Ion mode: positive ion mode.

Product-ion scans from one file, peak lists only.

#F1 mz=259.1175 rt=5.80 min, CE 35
#mass	Intensity %
203.1065	100
188.0831	40
57.0706	38
69.0341	12
175.1117	9
161.0961	4
185.0959	3
187.0753	3
231.1745	2
157.1010	2
87.0446	1
160.0881	1
215.1429	1
202.9528	1
159.0803	1

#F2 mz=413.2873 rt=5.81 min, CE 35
#mass	Intensity %
413.2877	100
309.2394	27
127.0366	11
309.2032	3
232.2836	3
213.0735	2
327.1416	2
234.0107	2
234.0616	2
69.0340	2
223.0943	1
184.0732	1
400.7477	1
274.0723	1
112.0604	1
281.2320	1
393.9007	1
222.1320	1
119.0488	1
385.4278	1
276.9029	1
108.9007	1

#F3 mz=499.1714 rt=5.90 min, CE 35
#mass	Intensity %
318.0117	100
332.0275	100
331.0195	50
333.0351	49
167.1438	29
259.0358	22
305.0414	21
287.0313	15
395.2729	11
69.0709	10
321.1619	10
71.0498	10
269.0223	10
268.0112	9
97.0655	9
318.0509	8
253.9269	8
285.0162	8
383.1335	8
341.3201	8
147.9502	8
350.0544	8

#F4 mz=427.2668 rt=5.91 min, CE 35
#mass	Intensity %
427.2654	100
323.2170	9
225.1080	3
71.0039	2
247.1540	2
91.9630	2
198.8081	2
248.0178	2
294.3360	2
71.0771	2
79.0793	2
278.7403	2
323.1695	2
391.7957	2
146.8226	2
201.1124	2
408.0902	2
287.3022	2
58.9544	2

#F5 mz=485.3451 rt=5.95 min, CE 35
#mass	Intensity %
485.3454	100
381.2979	39
127.0366	4
381.2492	1
381.3497	1
213.0723	1
310.1212	1
234.9687	1
78.0547	1
235.8793	1
112.8694	1
280.3098	1
110.1495	1
236.9766	1
453.6884	1
295.9853	1
395.6529	1
295.1172	1
66.8915	1
339.1227	1
173.9049	1
86.0969	1

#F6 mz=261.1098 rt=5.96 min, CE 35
#mass	Intensity %
261.1089	100
70.0660	8
136.0748	7
100.0757	7
120.0807	7
233.9922	7
245.2238	5
114.1496	4
230.0443	4
107.0491	4
81.9670	4
75.9660	4
145.0959	4
112.0724	4
234.0158	4
75.9613	4
228.8622	4
136.0850	4
234.1104	4
163.1319	4
237.0636	4
116.0716	4

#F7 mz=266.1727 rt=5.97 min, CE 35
#mass	Intensity %
266.1725	100
65.0504	2
112.0724	2
112.9374	2
196.9591	2
228.2792	2
180.9838	2
68.0317	2
183.9610	2
92.9022	2
73.8852	1
95.9964	1
59.9172	1

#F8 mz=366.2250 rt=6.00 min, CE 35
#mass	Intensity %
366.2245	100
365.8533	1
365.8386	1

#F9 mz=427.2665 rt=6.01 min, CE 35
#mass	Intensity %
427.2661	100
353.2297	1
323.2187	1

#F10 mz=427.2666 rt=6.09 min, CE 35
#mass	Intensity %
427.2658	100
426.7980	1

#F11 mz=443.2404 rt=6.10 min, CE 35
#mass	Intensity %
144.3768	100
60.6365	95
187.7828	91
77.4520	86
56.6915	84
67.4303	82

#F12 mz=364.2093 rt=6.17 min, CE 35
#mass	Intensity %
364.2090	100
222.0740	25
70.9219	3
64.9758	3
50.9212	2
181.8867	2
175.8287	2

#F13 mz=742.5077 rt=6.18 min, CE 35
#mass	Intensity %
742.5084	100
638.4585	63
620.4453	19
363.2370	10
563.9670	9
86.0970	9
250.8042	8
157.1767	7
242.7272	7
371.0218	7

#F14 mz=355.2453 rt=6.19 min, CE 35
#mass	Intensity %
355.2450	100
127.0367	31
251.1979	15
338.1700	7
300.1965	4
295.1280	3
230.9980	3
198.0317	3
215.1436	2
231.8502	2
244.1338	2
174.0440	1
239.0662	1
175.0477	1
337.2462	1
259.1706	1
57.0708	1
192.0549	1
134.0121	1
317.2219	1
159.0810	1
119.0491	1

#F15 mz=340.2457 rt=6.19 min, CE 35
#mass	Intensity %
340.2455	100
184.0577	3
234.1019	1
312.2149	1
279.1570	1
109.8828	1
294.2424	1
124.9003	1
163.1653	1
72.9219	1
73.8822	1
236.9627	1
193.8947	1
256.9090	1
161.0008	1
163.1918	1
221.2193	1

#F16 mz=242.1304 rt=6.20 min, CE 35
#mass	Intensity %
242.1303	100
227.1065	2
231.8552	1
226.0990	1

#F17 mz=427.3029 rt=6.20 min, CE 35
#mass	Intensity %
427.3067	100
427.3018	49
323.2553	30
127.0366	10
323.2183	3
323.1464	2
341.1583	1
323.2138	1
323.2983	1
233.1002	1
233.0565	1
231.8871	1
255.1220	1
255.1182	1
213.0747	1
231.9114	1
233.1247	1
259.1695	1
112.0573	1
409.1733	1
129.8825	1
161.1719	1

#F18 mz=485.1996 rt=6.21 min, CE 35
#mass	Intensity %
485.1970	100
295.1149	98
299.1098	58
381.1513	47
213.0733	47
209.0784	42
195.0627	35
399.1618	25
313.1256	20
281.0993	19
385.1462	17
127.0367	8
381.2985	7
315.1051	5
227.0877	3
109.0260	3
209.1008	2
151.0363	1
449.2202	1
400.1305	1
467.4244	1

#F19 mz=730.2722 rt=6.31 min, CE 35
#mass	Intensity %
84.0814	100
574.2678	71
286.0979	67
398.1143	63
511.2342	58
470.0985	53
269.0943	52
271.1111	45
574.2625	40
297.0905	38
380.1041	34
70.0657	33
232.2642	32
272.0945	31
55.9351	31
424.0929	28
354.1245	27
62.9833	25
233.7433	25
364.1115	25
254.0831	25
382.1190	24

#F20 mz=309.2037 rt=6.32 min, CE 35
#mass	Intensity %
309.2033	100
70.0656	7
285.9856	7
306.7434	7
144.8433	6
63.9858	5

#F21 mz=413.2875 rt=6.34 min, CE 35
#mass	Intensity %
413.2869	100
309.2397	34
127.0366	9
231.8640	4
223.0934	3
233.8433	3
180.0330	3
232.1889	2
309.1307	2
209.0775	2
70.0656	2
65.0528	2
112.0627	2
71.0889	2
295.2244	2
66.9162	2
65.0961	2
187.0267	2
112.0561	2
377.2888	1
69.9953	1
181.0259	1

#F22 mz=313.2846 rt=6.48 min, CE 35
#mass	Intensity %
313.2846	100
232.1960	6
232.1720	3
134.1382	3
287.9880	3
83.1124	3

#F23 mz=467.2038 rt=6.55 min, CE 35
#mass	Intensity %
467.2029	100
181.0261	20
234.1853	13
262.9386	9
234.2092	9

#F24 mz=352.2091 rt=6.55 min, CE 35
#mass	Intensity %
352.2089	100
334.1984	26
322.1984	5

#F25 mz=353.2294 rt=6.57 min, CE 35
#mass	Intensity %
353.2294	100
263.0561	3
325.0570	2
335.2023	2
245.0455	1
241.1281	1
219.0658	1

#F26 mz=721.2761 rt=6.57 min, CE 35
#mass	Intensity %
611.2535	100
657.2631	86
629.2630	77
639.2482	62
583.2554	49
473.2597	29
675.2738	24
295.1128	21
179.1544	21
433.1053	17
163.8240	16
166.8516	13

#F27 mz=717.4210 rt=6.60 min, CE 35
#mass	Intensity %
86.0971	100
234.2520	45
540.5146	35
548.5014	33
65.0969	33
225.9460	33
461.5411	33
109.9587	33
285.8494	31
52.8987	30
124.9540	29

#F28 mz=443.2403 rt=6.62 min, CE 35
#mass	Intensity %
369.1963	100
58.9914	85
103.1947	80
63.9176	80
71.3461	74
208.6805	73
62.7654	71

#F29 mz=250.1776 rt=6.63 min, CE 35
#mass	Intensity %
250.1775	100
232.0729	6
226.9544	5
232.9070	5
231.9863	4
232.2791	4
203.9391	4
233.9989	3
70.9138	3
233.9379	3
95.0861	3
73.8739	3
232.2838	2
235.8760	2
112.0629	2
208.9436	2
79.0286	2
232.2627	2
112.0712	2
131.1150	2
112.0572	2
90.9557	2

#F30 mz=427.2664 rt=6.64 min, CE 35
#mass	Intensity %
427.2659	100
323.2551	1

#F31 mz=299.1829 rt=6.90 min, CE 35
#mass	Intensity %
299.1824	100
75.9419	2
146.3953	2
59.7873	2
271.1558	2
169.4198	2
72.3113	2

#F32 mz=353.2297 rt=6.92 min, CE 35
#mass	Intensity %
353.2294	100
263.0560	7
325.0569	6
231.0605	5
245.0461	3
235.9337	3
234.8288	2
64.9193	2
112.0562	2
214.7649	2
188.8879	2
235.2283	2
74.9186	2
71.0074	2
70.8986	2
317.8715	2
269.1914	2
274.2641	2
291.0544	2
91.9960	2
297.1135	2
167.9026	2

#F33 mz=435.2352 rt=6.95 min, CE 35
#mass	Intensity %
435.2345	100

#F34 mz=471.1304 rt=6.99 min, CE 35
#mass	Intensity %
471.1278	100
65.0493	28
400.7819	24
415.2178	22
72.9787	21
51.0393	20

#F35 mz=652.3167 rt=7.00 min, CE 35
#mass	Intensity %
69.0342	100
155.0698	26
99.2648	23
143.1172	18
65.6050	16
68.6932	14
62.3233	14

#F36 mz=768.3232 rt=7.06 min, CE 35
#mass	Intensity %
239.0473	100
232.9706	90
297.0901	80
273.1252	75
84.0815	62
271.1113	62
316.3732	60
351.1365	54
112.0640	53
112.0719	53
325.1572	52
90.9487	50
254.1325	50
175.0417	48
348.1739	47
236.9819	47
74.0021	46
538.3560	46
271.0803	46
101.0755	46
162.0326	45
176.0164	44

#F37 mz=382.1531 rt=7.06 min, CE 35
#mass	Intensity %
200.0220	100
218.0343	53
194.9935	29
79.9956	28
293.3157	27
228.0194	26
236.9115	21

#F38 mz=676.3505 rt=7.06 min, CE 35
#mass	Intensity %
676.3519	100
500.3169	73
482.3069	63
226.0690	30
380.2760	16
279.2271	16
112.0560	14
204.0807	12
59.9416	12
271.2897	11

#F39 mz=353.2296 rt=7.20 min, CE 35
#mass	Intensity %
353.2293	100
263.0559	2
325.0564	2
321.2534	1

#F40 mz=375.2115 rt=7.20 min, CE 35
#mass	Intensity %
375.2112	100
75.1052	2
346.7886	2
85.8634	1
74.9553	1

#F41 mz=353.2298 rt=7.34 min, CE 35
#mass	Intensity %
353.2293	100
263.0560	24
325.0562	18
245.0460	6
281.0669	4
219.0669	3
309.0611	2
291.0518	2
77.8783	1
249.7778	1
70.9558	1
112.0584	1
64.9212	1
304.7050	1

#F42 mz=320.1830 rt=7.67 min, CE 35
#mass	Intensity %
320.1830	100
232.9522	13
232.9835	12
226.8249	6
74.0053	6
71.0965	6
207.1032	5
290.0878	5
74.0004	5
141.8454	5
265.0143	5
289.9825	5
77.0846	5
88.8879	5
115.9331	5
163.0079	5
51.0500	5
112.0732	5
140.1411	5

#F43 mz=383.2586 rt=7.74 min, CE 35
#mass	Intensity %
383.2573	100
365.2510	16
78.0486	13
141.9053	12
86.0062	12
65.0556	11
273.2828	11
155.8672	11
185.9507	11
156.1709	11
86.0833	11
322.1485	11
170.1937	11
56.9251	10
78.0251	10
124.9000	9

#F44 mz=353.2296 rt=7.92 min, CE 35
#mass	Intensity %
353.2295	100
263.0561	16
325.0563	12
245.0455	4
219.0663	3
310.2344	3
281.0664	2
232.9956	2
233.0048	2
231.8729	2
309.0610	2
234.0073	2
291.0505	2
231.9196	2
231.8974	2
211.1080	2
234.1206	1
232.9479	1
65.0499	1
233.7546	1
65.0875	1
309.0639	1

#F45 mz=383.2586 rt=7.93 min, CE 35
#mass	Intensity %
383.2584	100
365.2481	7
231.2871	5
231.7713	5
231.9050	5
231.9312	5
232.8043	4
365.1725	3
233.2467	3
231.8551	3
234.0702	3
233.9333	3
283.7105	2
65.0412	2
233.7587	2
112.0594	2
112.0625	2
62.0178	2
234.0963	2
235.0916	2
74.0428	2
249.9524	2

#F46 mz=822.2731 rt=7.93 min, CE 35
#mass	Intensity %
112.4902	100
631.2372	99
71.9103	88
75.4023	87
68.8071	85
605.2377	84
100.8265	80
82.6394	78

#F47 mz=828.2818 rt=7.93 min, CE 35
#mass	Intensity %
87.9776	100
369.1754	89
315.1299	53
297.1916	46
313.1144	46
172.0341	38
343.1974	23
112.0631	21
326.1683	20
103.0139	20
282.0819	20
416.1620	20
133.8561	20
272.1219	20
243.1435	20
210.8500	19
560.0147	19
267.1220	18
637.7096	17
304.9313	16
174.9012	16
86.9185	15

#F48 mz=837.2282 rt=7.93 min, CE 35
#mass	Intensity %
235.9949	100
719.7904	81
703.9341	75
411.2789	68
593.2091	67
264.0456	61
374.3260	61

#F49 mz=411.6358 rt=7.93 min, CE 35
#mass	Intensity %
145.0422	100
112.0645	96
161.0424	78
65.0517	76

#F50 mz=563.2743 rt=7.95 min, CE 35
#mass	Intensity %
227.1382	100
391.2598	95
422.2565	91
545.5919	88
554.3680	87
219.0634	80
84.9667	74

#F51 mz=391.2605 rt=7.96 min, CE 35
#mass	Intensity %
95.0861	100
81.0707	98
69.0707	97
83.0862	83
109.1015	66
67.0549	42
55.9768	34
61.0747	32
103.0694	31
121.1013	31
97.1015	30
133.1012	30
147.1178	30
73.0244	30
65.0474	26

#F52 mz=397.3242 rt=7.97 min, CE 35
#mass	Intensity %
379.3134	100
397.3238	9
69.0454	4
231.9482	4
321.3260	3
95.0165	2
145.0427	2
348.1873	2
119.0856	2
154.0551	2
73.8777	1
211.8155	1
263.7192	1
57.0024	1
280.1402	1
216.1645	1

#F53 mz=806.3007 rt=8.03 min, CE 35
#mass	Intensity %
232.5885	100
232.5667	88
71.2623	79
490.0049	74
692.9342	73
140.4844	71
316.3045	71
112.5478	65
71.4346	62
61.7504	62
65.3605	61
108.5898	61
78.3987	57
62.6988	55
74.7956	54

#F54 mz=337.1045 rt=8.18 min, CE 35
#mass	Intensity %
337.1042	100
232.7733	2
234.1441	1
287.0628	1
219.7934	1
230.2342	1
286.8658	1
56.9391	1
70.9213	1
247.7612	1
310.7702	1
300.1347	1
285.2577	1
53.9057	1
68.0770	1
62.9100	1
69.0455	1
142.1872	1
112.0581	1
56.9424	1
70.9613	1
170.9127	1

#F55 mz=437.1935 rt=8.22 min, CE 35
#mass	Intensity %
437.1931	100
233.9369	6
232.9973	6
210.1849	6
233.0285	6
303.1196	5
233.7729	5
71.0879	4
73.9318	3
169.2157	3
194.0621	3
355.1656	3
71.0183	3
112.0637	3
240.1936	3
405.6674	3
144.8810	3
71.0838	3
81.9359	3
382.2327	3
209.8692	3
265.7024	3

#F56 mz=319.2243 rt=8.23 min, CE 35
#mass	Intensity %
319.2234	100
233.0252	18
301.2137	16
233.0499	11
112.0706	11
65.0535	10
294.2995	9
86.9421	8
76.0671	8
205.7946	8
75.0407	7

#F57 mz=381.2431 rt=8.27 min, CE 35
#mass	Intensity %
381.2431	100
145.0431	13
129.0481	12
233.7433	12
235.1676	9
363.2305	9
301.7481	9
53.9197	8
112.0625	8
268.8304	8
207.9487	8
112.0746	8
284.7587	7
158.8385	7
80.9144	7
235.2206	7
73.8871	7
127.8591	7
77.8828	7
265.9352	7
237.1613	7
238.7512	7

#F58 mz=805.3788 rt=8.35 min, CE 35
#mass	Intensity %
691.3837	100
188.9442	52
57.0098	45
187.8354	44
86.0953	44

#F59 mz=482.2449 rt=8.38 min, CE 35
#mass	Intensity %
482.2442	100
212.9459	3
160.9888	3
52.0494	2

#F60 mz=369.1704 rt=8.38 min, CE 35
#mass	Intensity %
369.1696	100
269.1179	14
235.8945	7
202.9991	5
122.9626	5
50.9958	5

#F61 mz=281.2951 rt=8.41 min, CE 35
#mass	Intensity %
281.2948	100
232.1066	1
97.0764	1
95.0859	1
133.0649	1
84.0688	1
112.0615	1
262.1069	1
191.2053	1
68.0744	1
79.0603	1
82.9454	1
68.9241	1
112.0747	1
81.0701	1
123.9525	1

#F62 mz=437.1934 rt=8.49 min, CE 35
#mass	Intensity %
437.1932	100
252.9861	5
68.0327	5
233.8029	5
414.1216	5
290.3308	4
65.0568	4
68.0035	4
82.0404	4
78.1118	4

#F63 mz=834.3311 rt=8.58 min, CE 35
#mass	Intensity %
319.1085	100
409.1019	84
419.1245	68
345.1207	55
247.1772	55
273.1944	51
720.3365	50
834.3209	49
448.1257	40
275.2105	39
393.1465	34
276.1935	32
345.1247	26
435.1201	26
249.1947	24
347.1406	23
393.0996	21
477.1638	20
367.1276	18
365.1100	18
235.0129	18
407.1284	16
